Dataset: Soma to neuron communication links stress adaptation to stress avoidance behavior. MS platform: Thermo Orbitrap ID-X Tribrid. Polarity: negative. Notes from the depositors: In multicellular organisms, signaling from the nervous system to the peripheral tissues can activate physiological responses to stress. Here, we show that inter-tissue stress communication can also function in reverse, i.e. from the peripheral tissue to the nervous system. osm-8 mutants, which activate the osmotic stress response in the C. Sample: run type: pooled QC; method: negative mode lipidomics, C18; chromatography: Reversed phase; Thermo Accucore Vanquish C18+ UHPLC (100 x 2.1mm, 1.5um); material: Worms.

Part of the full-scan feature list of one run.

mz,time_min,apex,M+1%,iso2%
758.5785,18.37,1.0e5,-,-
369.1914,18.37,6.6e4,-,-
978.7159,18.37,5.9e4,-,-
487.2181,18.37,5.1e4,-,-
887.7213,18.39,3.0e5,51,-
689.5715,18.39,2.7e5,-,-
708.6142,18.39,1.9e5,-,-
772.6216,18.39,7.1e4,-,-
826.6323,18.42,2.0e5,43,-
758.4703,18.42,9.0e4,45,-
932.7402,18.44,2.5e5,71,-
966.7516,18.44,1.6e5,62,-
1016.7680,18.44,7.6e4,-,-
1014.7470,18.44,5.8e4,-,-
788.6165,18.47,9.9e4,-,-
940.7358,18.47,5.9e4,-,-
283.2558,18.50,4.9e4,-,-
263.9497,18.50,4.5e4,-,-
771.4780,18.52,3.2e5,93,-
992.7673,18.52,7.9e4,58,-
758.9721,18.52,7.8e4,-,-
301.2019,18.52,6.9e4,-,-
261.0978,18.52,6.3e4,-,-
355.2123,18.52,5.4e4,-,-
515.2859,18.52,5.1e4,-,-
1004.7666,18.52,4.6e4,-,-
470.1876,18.52,4.4e4,-,-
341.9656,18.52,4.3e4,-,-
949.7577,18.55,1.1e5,67,-
517.2651,18.55,9.2e4,-,-
491.2494,18.55,8.7e4,-,-
459.2229,18.55,8.6e4,-,-
373.1501,18.55,7.3e4,-,-
289.0928,18.55,6.4e4,-,-
289.1655,18.55,6.2e4,-,-
521.2600,18.55,5.8e4,-,-
427.1970,18.55,5.7e4,-,-
453.2339,18.55,5.6e4,-,-
427.2333,18.55,5.5e4,-,-
360.1742,18.55,5.3e4,-,-
385.3140,18.55,4.9e4,-,-
383.2072,18.55,4.5e4,-,-
359.1344,18.55,4.4e4,-,-
697.6094,18.57,4.1e5,-,-
876.6472,18.57,2.2e5,51,-
778.6169,18.57,2.1e5,-,-
702.5960,18.57,2.0e5,-,-
529.4625,18.57,7.0e4,-,-
347.2071,18.57,6.7e4,-,-
301.2171,18.57,6.7e4,-,-
277.1292,18.57,6.4e4,-,-
623.5728,18.57,6.0e4,-,-
369.2643,18.57,5.5e4,-,-
471.2232,18.57,4.6e4,-,-
311.1135,18.57,4.5e4,-,-
285.1706,18.60,1.1e5,-,-
391.2334,18.60,4.5e4,-,-
305.1240,18.62,4.7e4,-,-
431.2646,18.62,4.4e4,-,-
980.7674,18.65,2.0e5,77,-
297.0470,18.65,1.9e5,-,-
782.5971,18.65,1.4e5,-,-
715.6201,18.67,2.4e5,-,-
954.7513,18.67,1.9e5,52,-
901.7368,18.67,1.0e5,66,-
652.6241,18.70,3.1e5,44,-
765.9798,18.70,6.8e4,-,-
317.1968,18.72,9.8e4,-,-
361.2228,18.72,9.6e4,-,-
889.7366,18.72,8.4e4,-,-
309.1705,18.72,6.1e4,-,-
318.1637,18.72,5.6e4,-,-
457.2803,18.72,5.0e4,-,-
383.2435,18.72,4.8e4,-,-
397.3319,18.72,4.7e4,-,-
531.3172,18.72,4.5e4,-,-
295.1186,18.72,4.4e4,-,-
710.6299,18.75,3.5e5,35,-
776.6374,18.75,3.0e5,-,-
680.6192,18.75,2.4e5,48,-
748.6061,18.75,2.2e5,57,-
814.5834,18.75,1.9e5,-,-
810.6815,18.75,1.7e5,-,-
740.6401,18.75,1.4e5,-,-
721.5981,18.75,1.3e5,-,-
888.6511,18.75,1.2e5,-,-
355.1759,18.75,9.3e4,-,-
413.2177,18.75,8.0e4,-,-
493.2288,18.75,7.6e4,-,-
272.1219,18.75,7.1e4,-,-
418.2160,18.75,6.5e4,-,-
1493.9476,18.75,6.5e4,95,-
313.2019,18.75,5.9e4,-,-
591.3020,18.75,5.3e4,-,-
390.1847,18.75,5.2e4,-,-
369.1552,18.75,5.2e4,-,-
485.2388,18.75,4.7e4,-,-
375.2384,18.75,4.6e4,-,-
413.2905,18.75,4.5e4,-,-
371.1342,18.75,4.4e4,-,-
455.2283,18.75,4.3e4,-,-
814.6321,18.77,3.9e5,50,-
429.2490,18.77,7.0e4,-,-
325.2383,18.77,6.1e4,-,-
517.3015,18.77,5.8e4,-,-
256.1997,18.77,5.7e4,-,-
510.2188,18.77,4.7e4,-,-
856.6324,18.80,3.3e5,58,-
651.5566,18.80,2.9e5,-,-
838.6748,18.80,2.8e5,61,-
818.6870,18.80,1.9e5,-,-
890.6632,18.80,7.0e4,-,-
501.3066,18.80,4.6e4,-,-
1028.7673,18.83,3.4e5,69,-
695.5831,18.83,2.1e5,43,-
1002.7517,18.83,1.8e5,72,-
759.4777,18.83,1.6e5,99,-
1006.7828,18.83,7.6e4,-,-
271.9402,18.83,4.8e4,-,-
648.5931,18.85,1.2e5,-,-
840.6476,18.85,6.7e4,-,-
1014.7884,18.90,6.2e4,59,-
1030.7796,18.93,1.3e5,-,-
297.0470,18.98,1.7e5,-,-
945.7385,18.98,6.2e4,-,-
341.1235,18.98,4.6e4,-,-
711.6248,19.00,2.4e5,-,-
838.6220,19.00,2.2e5,-,-
355.2123,19.00,4.4e4,-,-
828.6476,19.03,1.9e5,43,-
441.2491,19.03,4.5e4,-,-
1016.7672,19.05,3.4e5,67,26
796.6144,19.05,6.7e4,-,-
929.7437,19.05,4.8e4,-,-
1004.7669,19.08,1.2e5,58,-
630.5830,19.08,7.9e4,-,-
299.0060,19.08,6.8e4,-,-
766.4858,19.08,6.4e4,81,-
311.2590,19.08,5.7e4,-,-
387.2384,19.08,4.6e4,-,-
811.7024,19.10,4.1e5,56,-
994.7826,19.10,4.1e5,81,-
1046.6883,19.10,2.1e5,51,-
959.7540,19.10,1.9e5,50,-
709.5987,19.10,1.3e5,54,-
1018.6571,19.10,1.3e5,-,-
943.7590,19.10,1.0e5,-,-
966.7506,19.10,8.0e4,77,-
317.9766,19.10,7.0e4,-,-
1020.7979,19.10,6.0e4,-,-
719.4650,19.10,6.0e4,-,-
934.7417,19.10,5.3e4,-,-
334.1587,19.10,4.7e4,-,-
509.2602,19.10,4.5e4,-,-
968.7665,19.13,2.2e5,58,-
962.9099,19.13,1.8e5,-,-
1495.9639,19.13,1.0e5,95,74
387.0258,19.13,9.0e4,-,-
1042.7832,19.13,8.4e4,-,-
329.2332,19.13,7.0e4,-,-
341.1454,19.13,5.8e4,-,-
905.7440,19.13,4.9e4,-,-
956.7624,19.13,4.4e4,-,-
800.6762,19.16,4.0e5,65,-
838.6219,19.16,3.0e5,-,-
684.6056,19.16,1.3e5,-,-
754.6558,19.16,8.6e4,-,-
978.7879,19.16,5.0e4,-,-
917.7441,19.16,4.6e4,-,-
350.1605,19.16,4.6e4,-,-
711.6253,19.18,3.2e5,55,-
964.7722,19.18,1.8e5,74,-
852.6899,19.18,1.4e5,37,-
371.2799,19.18,6.2e4,-,-
575.3072,19.18,5.1e4,-,-
773.6616,19.21,3.5e5,50,-
854.6631,19.21,2.1e5,85,-
760.4859,19.21,2.0e5,106,-
746.6428,19.21,1.8e5,-,-
992.7670,19.23,1.0e5,55,-
735.6140,19.26,7.7e4,-,-
353.2693,19.26,5.8e4,-,-
313.0784,19.28,4.1e5,-,-
1008.7983,19.28,1.8e5,65,-
297.0470,19.28,1.6e5,-,-
954.7515,19.28,1.3e5,74,-
401.2540,19.28,5.2e4,-,-
773.4935,19.31,3.3e5,103,-
982.7823,19.31,2.9e5,59,-
679.5877,19.31,1.2e5,-,-
947.7544,19.31,7.7e4,71,-
990.7883,19.31,7.4e4,-,-
966.7880,19.33,2.0e5,70,-
783.6346,19.33,5.8e4,-,-
952.7727,19.36,9.9e4,-,-
961.7701,19.36,7.2e4,63,-
427.3061,19.36,4.6e4,-,-
728.6323,19.38,3.5e5,-,-
1006.7827,19.38,2.7e5,81,-
814.6921,19.38,1.8e5,-,-
